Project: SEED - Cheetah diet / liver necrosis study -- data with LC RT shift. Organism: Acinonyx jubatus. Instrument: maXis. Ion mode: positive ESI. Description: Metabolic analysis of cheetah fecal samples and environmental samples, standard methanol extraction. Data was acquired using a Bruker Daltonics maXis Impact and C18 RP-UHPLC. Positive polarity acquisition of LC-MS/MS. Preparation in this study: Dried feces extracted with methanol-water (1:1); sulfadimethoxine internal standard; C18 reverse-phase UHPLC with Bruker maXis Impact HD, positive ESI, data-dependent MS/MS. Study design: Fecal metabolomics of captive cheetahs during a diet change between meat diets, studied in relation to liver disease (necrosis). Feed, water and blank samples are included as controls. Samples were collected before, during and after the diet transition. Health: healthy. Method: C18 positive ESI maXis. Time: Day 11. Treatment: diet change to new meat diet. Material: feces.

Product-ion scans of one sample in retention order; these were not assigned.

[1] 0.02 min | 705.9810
    644.010 Th, 100
    705.979 Th, 55
    602.023 Th, 39
    645.009 Th, 12
    603.036 Th, 6
    622.039 Th, 5
    611.984 Th, 5
    582.008 Th, 4

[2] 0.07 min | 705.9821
    644.013 Th, 100
    705.979 Th, 52
    602.027 Th, 43
    645.017 Th, 16
    582.014 Th, 12
    84.961 Th, 7
    637.973 Th, 5
    665.972 Th, 5
    622.040 Th, 5
    685.967 Th, 5

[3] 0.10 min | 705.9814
    644.010 Th, 100
    705.980 Th, 59
    602.019 Th, 26
    645.015 Th, 15
    685.970 Th, 11
    518.006 Th, 8
    582.008 Th, 7
    603.012 Th, 6
    84.955 Th, 5

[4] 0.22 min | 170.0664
    84.961 Th, 100
    86.994 Th, 44
    68.983 Th, 35
    105.004 Th, 24
    110.011 Th, 9
    69.985 Th, 9
    96.987 Th, 9
    95.061 Th, 7
    100.029 Th, 7
    99.032 Th, 5
    87.994 Th, 5
    111.011 Th, 5
    107.003 Th, 4
    96.066 Th, 4
    123.012 Th, 4
    82.017 Th, 4
    102.971 Th, 4
    134.946 Th, 4

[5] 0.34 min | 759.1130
    622.029 Th, 100
    121.065 Th, 43
    138.091 Th, 18
    623.031 Th, 17
    122.069 Th, 5
    540.007 Th, 2
    624.018 Th, 2
    162.050 Th, 1
    139.092 Th, 1

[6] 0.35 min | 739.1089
    118.086 Th, 100
    622.028 Th, 55
    101.061 Th, 21
    623.030 Th, 12
    119.091 Th, 7
    116.070 Th, 5
    102.064 Th, 5
    100.078 Th, 5
    477.995 Th, 4

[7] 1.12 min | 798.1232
    177.102 Th, 100
    160.076 Th, 94
    178.108 Th, 16
    161.081 Th, 9
    622.030 Th, 7
    644.008 Th, 5

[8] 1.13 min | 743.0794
    644.011 Th, 100
    122.058 Th, 17
    645.013 Th, 11
    705.965 Th, 5
    646.009 Th, 5
    117.056 Th, 4

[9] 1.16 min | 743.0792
    644.012 Th, 100
    645.013 Th, 19
    122.058 Th, 13
    210.047 Th, 4
    670.818 Th, 4
    622.027 Th, 3

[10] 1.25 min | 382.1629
    184.028 Th, 100
    202.038 Th, 62
    220.049 Th, 15
    283.094 Th, 13
    156.031 Th, 7
    301.106 Th, 7
    185.030 Th, 7
    84.959 Th, 6
    203.043 Th, 5
    221.055 Th, 4
    201.995 Th, 4
    192.058 Th, 3

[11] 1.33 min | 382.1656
    184.028 Th, 100
    202.039 Th, 99
    220.049 Th, 34
    283.095 Th, 19
    84.962 Th, 13
    156.033 Th, 10
    174.044 Th, 9
    301.104 Th, 6
    203.040 Th, 5
    185.032 Th, 5
    138.024 Th, 4

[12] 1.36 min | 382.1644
    184.028 Th, 100
    202.039 Th, 99
    220.049 Th, 36
    283.097 Th, 13
    156.034 Th, 9
    301.107 Th, 7
    185.032 Th, 7
    203.043 Th, 6
    138.023 Th, 6
    284.099 Th, 5
    84.961 Th, 5
    174.041 Th, 4
    192.056 Th, 4
    237.089 Th, 3
    188.021 Th, 3
    140.069 Th, 2

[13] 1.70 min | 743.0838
    622.031 Th, 100
    644.009 Th, 77
    122.058 Th, 20
    105.071 Th, 18
    122.099 Th, 15
    623.030 Th, 12
    645.025 Th, 7
    705.985 Th, 5
    608.830 Th, 5

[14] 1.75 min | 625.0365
    622.029 Th, 100
    623.032 Th, 18
    540.007 Th, 12
    477.991 Th, 5
    558.017 Th, 4
    393.971 Th, 3
    475.994 Th, 3
    455.988 Th, 3
    541.008 Th, 2
    331.955 Th, 2
    413.978 Th, 2
    415.974 Th, 2
    351.961 Th, 1
    289.943 Th, 1

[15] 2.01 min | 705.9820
    644.010 Th, 100
    705.983 Th, 42
    602.023 Th, 31
    645.020 Th, 11
    84.961 Th, 7
    685.975 Th, 7

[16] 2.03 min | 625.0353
    622.029 Th, 100
    623.032 Th, 19
    540.007 Th, 13
    477.989 Th, 5
    558.018 Th, 4
    475.995 Th, 3
    393.971 Th, 3
    455.988 Th, 3
    413.978 Th, 2
    331.955 Th, 2
    415.972 Th, 2
    541.010 Th, 2
    351.960 Th, 1
    289.944 Th, 1
    457.985 Th, 1

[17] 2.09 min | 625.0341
    622.029 Th, 100
    623.032 Th, 18
    540.006 Th, 12
    477.990 Th, 4
    558.017 Th, 4
    475.996 Th, 3
    393.970 Th, 2
    455.986 Th, 2
    413.978 Th, 2
    541.009 Th, 2
    415.973 Th, 2
    331.955 Th, 1
    351.959 Th, 1

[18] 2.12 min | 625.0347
    622.029 Th, 100
    623.033 Th, 18
    540.006 Th, 12
    477.990 Th, 4
    558.017 Th, 4
    455.989 Th, 2
    475.992 Th, 2
    393.971 Th, 2
    541.009 Th, 2
    413.978 Th, 2
    415.972 Th, 2
    331.954 Th, 1

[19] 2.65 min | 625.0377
    622.029 Th, 100
    623.032 Th, 17
    540.006 Th, 11
    477.990 Th, 5
    558.018 Th, 3
    393.972 Th, 3
    455.989 Th, 3
    475.995 Th, 3
    541.009 Th, 2
    413.979 Th, 2
    415.973 Th, 2
    331.955 Th, 1
    351.961 Th, 1

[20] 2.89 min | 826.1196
    622.029 Th, 100
    188.070 Th, 49
    623.029 Th, 18
    205.098 Th, 13
    189.069 Th, 5
    603.006 Th, 5

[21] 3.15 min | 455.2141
    223.071 Th, 100
    195.076 Th, 80
    224.075 Th, 18
    116.070 Th, 13
    196.078 Th, 10
    294.141 Th, 7
    167.081 Th, 5
    322.137 Th, 4
    161.070 Th, 4
    213.083 Th, 4
    166.051 Th, 4
    232.145 Th, 3
    179.079 Th, 2
    295.151 Th, 2
    72.083 Th, 2
    70.065 Th, 2
    197.081 Th, 2
    149.071 Th, 1

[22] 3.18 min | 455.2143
    223.072 Th, 100
    195.077 Th, 86
    120.045 Th, 14
    116.073 Th, 10
    224.078 Th, 8
    122.060 Th, 5
    295.148 Th, 5
    294.142 Th, 5
    166.050 Th, 5
    120.087 Th, 4

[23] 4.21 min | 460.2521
    460.252 Th, 100
    432.219 Th, 17
    86.097 Th, 8
    414.265 Th, 6
    444.262 Th, 5
    185.167 Th, 4
    442.236 Th, 4
    319.205 Th, 3
    401.246 Th, 3
    445.232 Th, 3

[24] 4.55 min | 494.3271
    494.328 Th, 100
    491.385 Th, 33
    473.373 Th, 24
    492.391 Th, 21
    474.378 Th, 14
    492.315 Th, 10
    455.363 Th, 9
    431.187 Th, 5
    335.241 Th, 5
    184.071 Th, 5
    437.355 Th, 4
    189.023 Th, 3
    491.296 Th, 3

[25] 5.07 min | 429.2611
    427.245 Th, 100
    429.256 Th, 11

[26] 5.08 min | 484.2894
    484.290 Th, 100
    449.226 Th, 73
    427.247 Th, 33
    443.209 Th, 29
    481.350 Th, 26
    450.233 Th, 17
    482.357 Th, 15
    461.226 Th, 14
    428.246 Th, 10
    464.274 Th, 9
    425.197 Th, 9
    481.244 Th, 8
    445.256 Th, 8
    126.024 Th, 7
    80.948 Th, 6
    452.214 Th, 5
    464.316 Th, 5
    212.089 Th, 5

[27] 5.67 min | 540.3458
    540.348 Th, 100
    538.377 Th, 4
    537.364 Th, 4
    500.255 Th, 4
    357.278 Th, 3
    459.195 Th, 3
    339.243 Th, 3
    217.159 Th, 3

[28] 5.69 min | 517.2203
    142.939 Th, 100
    145.133 Th, 19
    515.386 Th, 11
    144.937 Th, 8
    397.277 Th, 7
    335.239 Th, 3
    517.224 Th, 3
    128.106 Th, 3
    309.265 Th, 3
    145.102 Th, 3
    398.268 Th, 2
    463.233 Th, 2
    147.117 Th, 2
    160.947 Th, 2
    355.260 Th, 2
    419.247 Th, 2
    325.245 Th, 2
    169.106 Th, 2

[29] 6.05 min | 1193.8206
    413.267 Th, 100
    414.271 Th, 26
    803.544 Th, 15
    804.547 Th, 8
    605.397 Th, 8
    605.898 Th, 6
    415.274 Th, 4
    431.278 Th, 3
    606.401 Th, 3
    805.550 Th, 2

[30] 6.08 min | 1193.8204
    413.267 Th, 100
    414.270 Th, 25
    803.544 Th, 12
    804.546 Th, 6
    415.274 Th, 4
    431.278 Th, 3
    605.398 Th, 2
    605.900 Th, 2
    805.550 Th, 2

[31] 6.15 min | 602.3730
    426.252 Th, 100
    408.242 Th, 78
    426.755 Th, 56
    445.226 Th, 48
    409.248 Th, 39
    408.746 Th, 35
    427.217 Th, 31
    417.246 Th, 26
    325.253 Th, 23
    371.258 Th, 17
    400.247 Th, 16
    427.254 Th, 16
    418.258 Th, 14
    417.750 Th, 14
    353.247 Th, 12
    446.229 Th, 11
    400.746 Th, 8
    463.236 Th, 8

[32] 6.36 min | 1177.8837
    357.279 Th, 100
    358.283 Th, 27
    375.289 Th, 17
    785.592 Th, 12
    786.596 Th, 6
    339.269 Th, 6
    376.293 Th, 5
    359.286 Th, 4
    767.581 Th, 2
    373.274 Th, 2
    393.300 Th, 2
    787.599 Th, 2
    355.264 Th, 2
    340.272 Th, 2
    783.575 Th, 1
    768.585 Th, 1

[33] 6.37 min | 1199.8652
    415.282 Th, 100
    413.267 Th, 65
    416.285 Th, 27
    414.270 Th, 19
    807.573 Th, 16
    433.293 Th, 13
    808.578 Th, 9
    417.288 Th, 4
    434.296 Th, 4
    809.580 Th, 2
    805.556 Th, 2
    357.279 Th, 2
    806.561 Th, 1

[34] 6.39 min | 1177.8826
    357.279 Th, 100
    358.283 Th, 30
    375.290 Th, 15
    373.274 Th, 10
    355.264 Th, 9
    339.269 Th, 7
    785.590 Th, 7
    374.279 Th, 5
    783.577 Th, 5
    376.293 Th, 5
    359.285 Th, 4
    786.595 Th, 4
    356.269 Th, 3
    784.580 Th, 3
    340.273 Th, 2
    767.579 Th, 2
    393.301 Th, 2
    243.211 Th, 1

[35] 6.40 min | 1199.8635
    413.266 Th, 100
    415.282 Th, 48
    414.270 Th, 28
    416.285 Th, 13
    433.291 Th, 7
    807.573 Th, 6
    805.549 Th, 3
    808.582 Th, 3
    417.289 Th, 2
    806.565 Th, 2
    434.295 Th, 1

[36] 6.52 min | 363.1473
    335.154 Th, 100
    317.143 Th, 62
    353.164 Th, 42
    360.290 Th, 36
    361.296 Th, 18
    336.154 Th, 10
    318.147 Th, 10
    339.144 Th, 7
    323.156 Th, 6
    148.074 Th, 5
    354.158 Th, 5
    321.133 Th, 3

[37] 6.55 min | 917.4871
    917.487 Th, 100
    230.077 Th, 2

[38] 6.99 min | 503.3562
    503.356 Th, 100
    501.352 Th, 11
    104.107 Th, 3
    136.917 Th, 2

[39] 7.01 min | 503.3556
    503.356 Th, 100
    501.351 Th, 14
    443.255 Th, 2

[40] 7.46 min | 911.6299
    911.634 Th, 100

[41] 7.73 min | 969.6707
    969.671 Th, 100

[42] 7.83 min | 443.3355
    443.335 Th, 100
    121.100 Th, 5

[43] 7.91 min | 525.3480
    525.352 Th, 100
    199.149 Th, 5

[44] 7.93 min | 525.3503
    525.351 Th, 100
    447.286 Th, 3
    505.338 Th, 2

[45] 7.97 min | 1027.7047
    1027.715 Th, 100

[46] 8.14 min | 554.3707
    554.375 Th, 100

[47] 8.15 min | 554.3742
    554.372 Th, 100
    551.634 Th, 3
    80.949 Th, 2
    117.091 Th, 2
    447.290 Th, 2

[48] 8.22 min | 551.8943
    550.628 Th, 100
    551.632 Th, 57

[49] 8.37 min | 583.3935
    583.394 Th, 100
    558.015 Th, 4
    389.251 Th, 3
    117.092 Th, 3
    175.135 Th, 3
    447.303 Th, 3

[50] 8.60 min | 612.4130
    612.415 Th, 100
    284.811 Th, 2
    389.254 Th, 2
    604.494 Th, 1
    121.016 Th, 1

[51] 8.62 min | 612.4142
    612.414 Th, 100
    117.089 Th, 1
    447.297 Th, 1

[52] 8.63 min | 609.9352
    389.250 Th, 100

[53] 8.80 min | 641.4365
    641.436 Th, 100
    121.014 Th, 7
    153.005 Th, 5
    391.305 Th, 5
    171.014 Th, 4
    155.020 Th, 4
    137.006 Th, 4
    392.307 Th, 3
    184.894 Th, 2

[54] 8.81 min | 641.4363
    641.435 Th, 100
    391.306 Th, 6
    171.016 Th, 6
    153.004 Th, 3
    137.008 Th, 3
    392.307 Th, 2
    121.015 Th, 2
    233.174 Th, 2
    155.021 Th, 2
    373.301 Th, 2

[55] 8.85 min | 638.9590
    121.015 Th, 100
    391.300 Th, 74
    137.009 Th, 67

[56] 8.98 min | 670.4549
    670.459 Th, 100
    391.310 Th, 7
    370.808 Th, 7
    354.793 Th, 5
    419.336 Th, 5
    153.005 Th, 5
    374.298 Th, 4
    375.813 Th, 4

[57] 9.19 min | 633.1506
    633.151 Th, 100
    357.066 Th, 11
    225.061 Th, 7
    285.009 Th, 6
    355.073 Th, 6
    356.071 Th, 5
    301.071 Th, 3

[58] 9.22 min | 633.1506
    633.152 Th, 100
    357.071 Th, 9
    355.068 Th, 4
    223.064 Th, 3
    361.026 Th, 3
    287.008 Th, 3
    356.069 Th, 3
    268.997 Th, 3
    225.056 Th, 3
    283.048 Th, 2
    282.055 Th, 2
    285.013 Th, 2
    267.000 Th, 2
    300.064 Th, 2
    227.038 Th, 2
    299.078 Th, 2
    73.048 Th, 2
    267.999 Th, 2

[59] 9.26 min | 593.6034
    310.312 Th, 100
    327.338 Th, 34
    311.315 Th, 20
    309.326 Th, 17
    328.338 Th, 11
    593.609 Th, 6
    355.073 Th, 5
    284.812 Th, 5

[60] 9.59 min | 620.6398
    540.008 Th, 100
    477.990 Th, 38
    558.019 Th, 30
    393.971 Th, 23
    475.996 Th, 21
    455.988 Th, 18
    413.979 Th, 15
    415.974 Th, 13
    541.009 Th, 12
    331.954 Th, 12
    351.961 Th, 8
    457.984 Th, 6
    353.956 Th, 6
    333.949 Th, 6
    289.944 Th, 5
    269.940 Th, 5
    352.946 Th, 5
    395.968 Th, 5
